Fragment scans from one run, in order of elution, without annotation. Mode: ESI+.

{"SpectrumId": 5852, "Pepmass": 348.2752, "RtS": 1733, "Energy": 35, "mz": [173.027, 295.209, 155.182, 313.157, 312.359, 330.141, 213.086, 277.279, 190.125, 331.223], "intensity": [100, 52, 33, 29, 7, 6, 5, 4, 2, 2]}

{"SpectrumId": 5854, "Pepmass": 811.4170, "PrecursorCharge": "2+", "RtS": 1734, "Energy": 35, "mz": [736.758, 680.237, 737.476, 680.977, 788.407, 1165.486, 666.276, 722.842, 1066.514, 793.979, 1222.507, 1164.422, 728.242, 793.146], "intensity": [100, 49, 33, 21, 20, 20, 16, 16, 9, 9, 8, 8, 7, 6]}

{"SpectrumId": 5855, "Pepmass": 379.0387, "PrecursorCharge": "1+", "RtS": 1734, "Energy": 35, "mz": [310.946, 309.979], "intensity": [100, 29]}

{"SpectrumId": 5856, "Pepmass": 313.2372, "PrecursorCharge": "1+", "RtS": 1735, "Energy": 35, "mz": [285.135, 295.236, 247.067, 249.106, 271.005, 248.068, 205.882, 286.023, 212.108, 204.945, 210.156, 271.925, 269.965, 277.237], "intensity": [100, 50, 50, 39, 26, 26, 19, 16, 11, 10, 9, 8, 6, 5]}

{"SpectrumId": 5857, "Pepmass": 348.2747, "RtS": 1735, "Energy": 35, "mz": [172.973, 295.142, 155.111, 313.141, 330.139, 277.201, 189.985, 213.056, 136.002, 109.073], "intensity": [100, 42, 34, 27, 8, 3, 3, 3, 2, 2]}

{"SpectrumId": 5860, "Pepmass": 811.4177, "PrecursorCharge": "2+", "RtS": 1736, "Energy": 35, "mz": [736.789, 680.202, 737.475, 788.540, 1165.541, 680.997, 722.841, 666.551, 1164.631, 793.995, 1066.547, 1222.486, 728.161, 802.009], "intensity": [100, 57, 29, 23, 21, 17, 15, 13, 10, 9, 8, 7, 7, 6]}

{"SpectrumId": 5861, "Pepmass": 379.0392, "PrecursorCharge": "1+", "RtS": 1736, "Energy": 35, "mz": [310.988, 309.988], "intensity": [100, 30]}

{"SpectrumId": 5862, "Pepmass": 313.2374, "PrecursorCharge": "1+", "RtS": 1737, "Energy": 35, "mz": [284.998, 295.144, 247.041, 271.006, 248.142, 286.071, 249.185, 205.009, 283.930, 206.007, 204.061, 267.115, 243.062, 303.988], "intensity": [100, 64, 46, 28, 24, 20, 18, 15, 12, 9, 8, 7, 6, 6]}

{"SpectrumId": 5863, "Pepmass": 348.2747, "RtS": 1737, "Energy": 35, "mz": [172.956, 295.188, 155.091, 212.961, 313.029, 330.171, 311.785, 136.108, 331.186, 190.226, 277.199], "intensity": [100, 38, 35, 25, 25, 11, 5, 4, 3, 3, 2]}

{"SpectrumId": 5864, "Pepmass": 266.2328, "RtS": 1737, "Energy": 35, "mz": [237.907, 201.997, 249.207, 257.118, 166.090, 257.788, 174.044, 167.093, 221.979, 138.126, 194.877, 222.978, 238.915, 175.084], "intensity": [100, 76, 57, 32, 14, 10, 9, 9, 7, 6, 6, 5, 5, 3]}

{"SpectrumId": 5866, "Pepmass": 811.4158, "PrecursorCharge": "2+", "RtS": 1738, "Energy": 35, "mz": [736.742, 680.249, 737.568, 788.462, 681.013, 1165.502, 793.727, 666.152, 1222.569, 1164.526, 722.826, 728.209, 1066.412, 802.045], "intensity": [100, 56, 37, 32, 21, 18, 12, 11, 10, 9, 9, 8, 8, 6]}

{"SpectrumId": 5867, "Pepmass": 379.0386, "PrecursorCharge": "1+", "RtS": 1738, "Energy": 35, "mz": [310.918, 309.930], "intensity": [100, 32]}

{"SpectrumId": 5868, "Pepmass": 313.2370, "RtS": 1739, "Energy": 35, "mz": [285.040, 295.284, 247.097, 271.096, 248.106, 249.157, 205.040, 286.174, 246.274, 271.898, 284.059, 204.031, 269.966, 211.023], "intensity": [100, 57, 46, 44, 33, 31, 26, 25, 17, 13, 10, 8, 7, 7]}

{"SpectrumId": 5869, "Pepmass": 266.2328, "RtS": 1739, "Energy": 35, "mz": [238.012, 202.042, 249.150, 257.267, 166.000, 248.039, 167.076, 174.108, 238.879, 207.195, 138.157, 224.927, 230.219, 203.050], "intensity": [100, 58, 43, 29, 13, 10, 8, 5, 4, 4, 4, 3, 3, 2]}

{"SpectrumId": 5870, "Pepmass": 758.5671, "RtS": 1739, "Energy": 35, "mz": [502.289, 496.571, 478.465, 573.641, 707.212, 495.963, 722.538, 740.152, 692.653, 596.382, 709.651, 424.341, 617.351, 714.282], "intensity": [100, 51, 37, 33, 28, 27, 25, 23, 23, 21, 19, 14, 12, 12]}

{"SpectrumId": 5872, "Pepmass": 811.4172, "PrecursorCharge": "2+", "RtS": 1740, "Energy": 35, "mz": [736.793, 680.262, 737.479, 788.498, 1165.542, 722.848, 680.959, 666.228, 1066.442, 794.019, 1222.463, 1164.446, 802.135, 1166.554], "intensity": [100, 57, 33, 23, 19, 17, 15, 14, 10, 9, 9, 8, 7, 7]}

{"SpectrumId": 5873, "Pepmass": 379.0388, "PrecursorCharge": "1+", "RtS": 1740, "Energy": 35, "mz": [311.050, 310.097], "intensity": [100, 38]}

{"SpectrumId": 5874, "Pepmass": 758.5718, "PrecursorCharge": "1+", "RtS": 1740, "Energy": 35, "mz": [496.092, 265.139, 478.133, 502.376, 617.405, 627.303, 677.118, 640.136, 576.508, 704.762, 348.789, 384.331, 520.575], "intensity": [100, 43, 35, 30, 20, 15, 14, 12, 11, 11, 7, 5, 4]}

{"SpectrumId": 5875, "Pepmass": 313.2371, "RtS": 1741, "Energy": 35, "mz": [285.024, 295.252, 247.146, 270.920, 249.158, 248.149, 264.192, 286.114, 269.960, 205.867, 205.027, 283.932, 204.018, 296.183], "intensity": [100, 50, 47, 36, 22, 18, 18, 15, 13, 12, 12, 11, 10, 9]}

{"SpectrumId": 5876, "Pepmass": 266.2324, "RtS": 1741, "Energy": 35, "mz": [238.037, 202.046, 249.066, 166.082, 173.957, 167.189, 223.081, 258.312, 211.131, 138.091, 239.073, 251.145, 203.125, 247.986], "intensity": [100, 65, 24, 15, 10, 5, 4, 4, 4, 3, 3, 3, 2, 2]}

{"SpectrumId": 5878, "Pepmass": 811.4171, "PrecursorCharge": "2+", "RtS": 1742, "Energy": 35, "mz": [736.792, 680.388, 737.557, 788.438, 1165.525, 666.142, 722.785, 1222.533, 1164.517, 1066.475, 794.000, 728.258, 666.903, 1065.617], "intensity": [100, 62, 34, 23, 21, 13, 13, 11, 9, 8, 6, 6, 5, 5]}

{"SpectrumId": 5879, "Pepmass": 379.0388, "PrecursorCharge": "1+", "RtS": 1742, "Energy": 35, "mz": [310.975, 309.973], "intensity": [100, 31]}

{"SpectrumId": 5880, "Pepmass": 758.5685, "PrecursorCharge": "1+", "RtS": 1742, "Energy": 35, "mz": [502.361, 324.794, 595.962, 702.170, 478.428, 578.024, 281.220, 736.394, 604.115, 303.333, 621.308, 537.085, 448.150, 703.309], "intensity": [100, 77, 32, 31, 30, 27, 24, 22, 18, 18, 18, 16, 15, 15]}

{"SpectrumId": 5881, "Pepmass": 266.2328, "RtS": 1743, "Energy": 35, "mz": [237.970, 201.945, 249.029, 257.140, 257.932, 166.035, 223.064, 173.979, 248.025, 222.201, 167.035, 210.867, 221.254, 207.768], "intensity": [100, 57, 48, 15, 14, 10, 9, 9, 8, 6, 5, 4, 3, 3]}

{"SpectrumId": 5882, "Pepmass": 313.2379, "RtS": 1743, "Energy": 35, "mz": [295.221, 285.174, 247.084, 264.178, 270.874, 249.127, 296.127, 236.189, 285.966, 248.114, 205.973, 271.953, 270.177, 204.983], "intensity": [100, 77, 65, 39, 38, 36, 34, 28, 23, 23, 17, 13, 11, 10]}

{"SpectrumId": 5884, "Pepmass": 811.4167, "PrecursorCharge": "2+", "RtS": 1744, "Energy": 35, "mz": [736.761, 680.266, 737.590, 788.538, 1165.513, 666.474, 793.692, 723.005, 680.965, 1164.467, 1222.542, 1066.437, 728.467, 1166.628], "intensity": [100, 52, 40, 25, 24, 16, 14, 14, 13, 11, 8, 7, 5, 5]}

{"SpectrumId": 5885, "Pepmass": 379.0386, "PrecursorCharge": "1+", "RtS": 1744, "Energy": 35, "mz": [310.953, 309.997], "intensity": [100, 34]}

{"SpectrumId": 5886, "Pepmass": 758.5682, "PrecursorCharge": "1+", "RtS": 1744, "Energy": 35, "mz": [502.373, 496.471, 641.347, 319.263, 520.672, 677.062, 595.990, 577.868, 293.335, 478.519, 575.470, 628.139, 519.311, 720.575], "intensity": [100, 76, 25, 23, 21, 18, 16, 15, 15, 14, 13, 12, 11, 11]}

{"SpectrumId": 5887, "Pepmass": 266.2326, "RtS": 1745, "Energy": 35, "mz": [238.010, 202.089, 249.175, 166.086, 167.109, 173.914, 258.176, 138.178, 238.998, 175.147, 222.981, 203.074, 224.966, 251.064], "intensity": [100, 55, 43, 13, 7, 6, 4, 3, 3, 3, 2, 2, 2, 2]}

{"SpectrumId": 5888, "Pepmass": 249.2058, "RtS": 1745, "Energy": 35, "mz": [173.039, 114.995, 231.058, 86.079, 137.083, 203.117, 219.939, 159.033, 189.047, 175.062, 219.066, 193.030, 122.931, 143.123], "intensity": [100, 24, 23, 17, 11, 10, 10, 9, 9, 9, 8, 7, 7, 6]}

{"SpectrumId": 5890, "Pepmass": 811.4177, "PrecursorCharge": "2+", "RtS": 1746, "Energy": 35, "mz": [736.950, 680.588, 788.391, 1165.533, 722.998, 666.296, 679.910, 793.700, 1164.505, 1066.473, 728.012, 1222.625, 1166.518, 789.154], "intensity": [100, 39, 16, 15, 15, 12, 9, 9, 6, 6, 6, 5, 5, 5]}

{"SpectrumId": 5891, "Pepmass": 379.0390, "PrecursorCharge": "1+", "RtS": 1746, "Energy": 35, "mz": [310.985, 309.970], "intensity": [100, 31]}

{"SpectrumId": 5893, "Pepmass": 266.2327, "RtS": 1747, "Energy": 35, "mz": [237.947, 202.069, 249.172, 166.084, 257.128, 167.052, 174.017, 257.951, 248.062, 194.885, 222.264, 239.020, 220.257], "intensity": [100, 50, 32, 13, 13, 10, 8, 7, 6, 5, 3, 3, 2]}

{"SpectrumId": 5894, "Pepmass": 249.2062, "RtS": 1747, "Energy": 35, "mz": [173.049, 115.132, 189.030, 203.203, 221.180, 231.222, 193.209, 174.979, 220.085, 207.006, 179.005, 161.166, 159.136, 227.260], "intensity": [100, 27, 25, 23, 19, 18, 12, 12, 11, 11, 8, 7, 6, 6]}

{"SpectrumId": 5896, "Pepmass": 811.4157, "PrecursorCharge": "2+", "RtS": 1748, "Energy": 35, "mz": [736.956, 680.274, 788.535, 681.047, 1165.587, 666.462, 1164.628, 722.809, 793.757, 1222.528, 1166.472, 1066.536, 727.962, 737.990], "intensity": [100, 42, 18, 12, 11, 9, 8, 8, 7, 6, 5, 5, 4, 4]}

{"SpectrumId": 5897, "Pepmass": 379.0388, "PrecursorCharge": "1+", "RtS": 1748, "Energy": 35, "mz": [310.962, 309.994], "intensity": [100, 31]}

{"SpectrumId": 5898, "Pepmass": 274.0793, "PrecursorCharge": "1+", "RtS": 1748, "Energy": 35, "mz": [153.011, 148.039, 154.043, 147.070, 190.126, 232.200, 180.052, 179.091, 256.169, 120.154, 121.082, 188.982, 119.066], "intensity": [100, 83, 83, 69, 8, 6, 5, 5, 3, 3, 2, 2, 2]}

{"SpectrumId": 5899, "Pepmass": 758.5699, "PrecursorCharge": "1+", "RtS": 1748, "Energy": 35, "mz": [502.453, 496.431, 575.393, 677.357, 660.825, 722.517, 475.329, 739.841, 281.216, 324.170, 520.343, 515.348, 573.833, 624.011], "intensity": [100, 85, 65, 47, 33, 31, 21, 19, 17, 14, 13, 12, 9, 9]}

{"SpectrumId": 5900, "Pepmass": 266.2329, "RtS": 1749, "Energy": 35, "mz": [237.981, 202.005, 249.039, 166.064, 167.083, 174.067, 194.984, 137.983, 235.231, 221.082, 258.180, 222.219, 223.183, 176.129], "intensity": [100, 51, 35, 10, 7, 6, 4, 3, 3, 3, 3, 3, 3, 2]}

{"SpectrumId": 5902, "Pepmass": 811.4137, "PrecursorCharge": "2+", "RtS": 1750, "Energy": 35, "mz": [736.783, 680.243, 737.437, 788.524, 1165.543, 680.994, 722.808, 666.600, 1222.476, 1164.563, 793.631, 1166.555, 665.893, 1066.508], "intensity": [100, 57, 34, 25, 20, 18, 15, 14, 12, 10, 9, 7, 7, 6]}

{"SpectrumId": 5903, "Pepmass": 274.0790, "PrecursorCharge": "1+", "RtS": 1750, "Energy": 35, "mz": [152.998, 148.091, 154.020, 147.085, 190.135, 180.116, 232.132, 256.085, 120.133, 189.055, 178.997, 119.120], "intensity": [100, 90, 87, 63, 7, 6, 6, 3, 3, 3, 2, 2]}

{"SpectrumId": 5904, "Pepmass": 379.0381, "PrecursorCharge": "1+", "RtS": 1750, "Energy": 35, "mz": [310.983, 310.030], "intensity": [100, 35]}

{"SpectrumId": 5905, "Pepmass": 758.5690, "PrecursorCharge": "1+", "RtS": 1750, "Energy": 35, "mz": [502.491, 496.291, 712.444, 515.453, 553.340, 497.277, 520.193, 676.776, 575.575, 726.358, 740.558, 395.248, 239.839, 541.188], "intensity": [100, 81, 65, 59, 55, 45, 42, 40, 34, 31, 27, 27, 27, 24]}

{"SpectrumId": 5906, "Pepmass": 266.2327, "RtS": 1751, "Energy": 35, "mz": [238.045, 201.993, 248.125, 166.007, 167.082, 174.037, 249.077, 187.122, 239.050, 211.199, 205.885, 138.073, 222.847, 118.981], "intensity": [100, 57, 17, 13, 7, 7, 6, 5, 4, 4, 3, 3, 2, 2]}

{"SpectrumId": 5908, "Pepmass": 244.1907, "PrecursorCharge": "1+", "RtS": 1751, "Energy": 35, "mz": [226.153], "intensity": [100]}

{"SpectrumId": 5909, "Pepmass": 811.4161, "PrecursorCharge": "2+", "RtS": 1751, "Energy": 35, "mz": [736.783, 680.208, 737.490, 1165.537, 680.966, 788.613, 666.212, 722.875, 1164.550, 794.027, 1222.499, 793.287, 1066.543, 1166.571], "intensity": [100, 50, 39, 20, 19, 17, 15, 14, 11, 9, 8, 8, 7, 6]}

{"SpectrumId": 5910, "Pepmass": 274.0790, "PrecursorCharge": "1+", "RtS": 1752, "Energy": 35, "mz": [153.055, 148.144, 154.069, 147.077, 190.059, 232.209, 180.134, 179.140, 256.204, 119.132, 189.138], "intensity": [100, 89, 86, 63, 9, 8, 5, 4, 3, 3, 2]}

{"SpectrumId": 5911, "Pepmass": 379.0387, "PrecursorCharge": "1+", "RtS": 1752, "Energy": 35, "mz": [310.957, 310.052], "intensity": [100, 39]}

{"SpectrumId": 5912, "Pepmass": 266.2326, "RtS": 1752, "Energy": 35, "mz": [238.047, 202.071, 166.114, 257.133, 167.091, 248.213, 174.052, 249.164, 203.146, 223.036, 239.101, 222.139, 138.123, 175.113], "intensity": [100, 50, 10, 7, 6, 6, 6, 5, 4, 4, 3, 3, 2, 2]}

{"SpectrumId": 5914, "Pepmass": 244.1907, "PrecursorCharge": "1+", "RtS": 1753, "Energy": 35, "mz": [226.220], "intensity": [100]}

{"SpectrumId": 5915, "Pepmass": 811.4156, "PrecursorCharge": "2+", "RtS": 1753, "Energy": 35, "mz": [736.921, 680.543, 1165.587, 788.506, 722.940, 679.914, 666.596, 793.688, 1164.521, 1066.448, 1222.515, 737.923, 1166.528, 728.057], "intensity": [100, 30, 16, 15, 13, 12, 12, 8, 7, 7, 6, 4, 4, 4]}

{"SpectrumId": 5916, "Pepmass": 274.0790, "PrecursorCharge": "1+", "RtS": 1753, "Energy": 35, "mz": [153.013, 148.071, 154.091, 147.076, 190.138, 232.131, 180.077, 178.943, 189.028, 120.092, 119.162, 256.064, 122.142], "intensity": [100, 91, 86, 62, 8, 8, 7, 4, 4, 3, 3, 2, 2]}

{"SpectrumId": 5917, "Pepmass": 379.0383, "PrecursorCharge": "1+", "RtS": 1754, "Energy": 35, "mz": [310.976, 310.043], "intensity": [100, 40]}

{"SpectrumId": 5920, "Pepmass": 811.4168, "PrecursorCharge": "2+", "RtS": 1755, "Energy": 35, "mz": [736.775, 680.375, 737.406, 788.497, 1165.481, 722.780, 666.240, 793.651, 728.123, 1164.457, 1066.462, 1222.551, 1166.488, 666.928], "intensity": [100, 58, 29, 21, 19, 18, 13, 12, 9, 8, 8, 8, 6, 5]}

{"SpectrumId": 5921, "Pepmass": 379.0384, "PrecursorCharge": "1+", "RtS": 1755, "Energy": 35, "mz": [310.976, 310.036], "intensity": [100, 36]}

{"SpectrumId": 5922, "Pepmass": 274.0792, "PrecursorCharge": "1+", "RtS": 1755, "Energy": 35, "mz": [153.062, 154.033, 148.068, 147.080, 232.102, 190.200, 179.202, 180.020, 189.202, 256.225, 120.117], "intensity": [100, 84, 83, 63, 8, 6, 5, 4, 3, 2, 2]}

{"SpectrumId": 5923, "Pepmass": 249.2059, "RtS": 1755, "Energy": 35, "mz": [173.130, 231.088, 115.043, 175.108, 193.201, 220.938, 158.945, 219.784, 189.225, 109.108, 135.118, 233.999, 101.081, 195.033], "intensity": [100, 28, 21, 17, 17, 13, 10, 9, 8, 4, 4, 3, 3, 3]}

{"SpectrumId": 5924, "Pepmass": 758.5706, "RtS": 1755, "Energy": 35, "mz": [496.202, 680.834, 502.447, 281.188, 500.740, 607.238, 478.359, 740.333, 707.226, 429.440, 575.692, 348.211, 358.891, 503.253], "intensity": [100, 74, 68, 47, 46, 42, 33, 31, 27, 26, 23, 22, 20, 18]}

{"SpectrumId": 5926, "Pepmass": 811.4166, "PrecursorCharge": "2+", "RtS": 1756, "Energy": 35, "mz": [737.043, 680.385, 788.539, 736.440, 1165.545, 722.826, 666.248, 1164.698, 793.681, 1222.472, 1066.481, 728.102, 737.910, 723.579], "intensity": [100, 58, 21, 17, 15, 12, 11, 8, 8, 7, 7, 7, 4, 4]}

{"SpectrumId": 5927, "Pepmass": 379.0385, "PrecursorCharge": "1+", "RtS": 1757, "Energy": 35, "mz": [310.951, 309.922], "intensity": [100, 31]}

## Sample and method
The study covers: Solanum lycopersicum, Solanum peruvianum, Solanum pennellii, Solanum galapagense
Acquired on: LTQ-FT (Thermo Fisher Scientific)
Run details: tissue: fruit; cultivar: LA1408; organism: Solanum galapagense
Data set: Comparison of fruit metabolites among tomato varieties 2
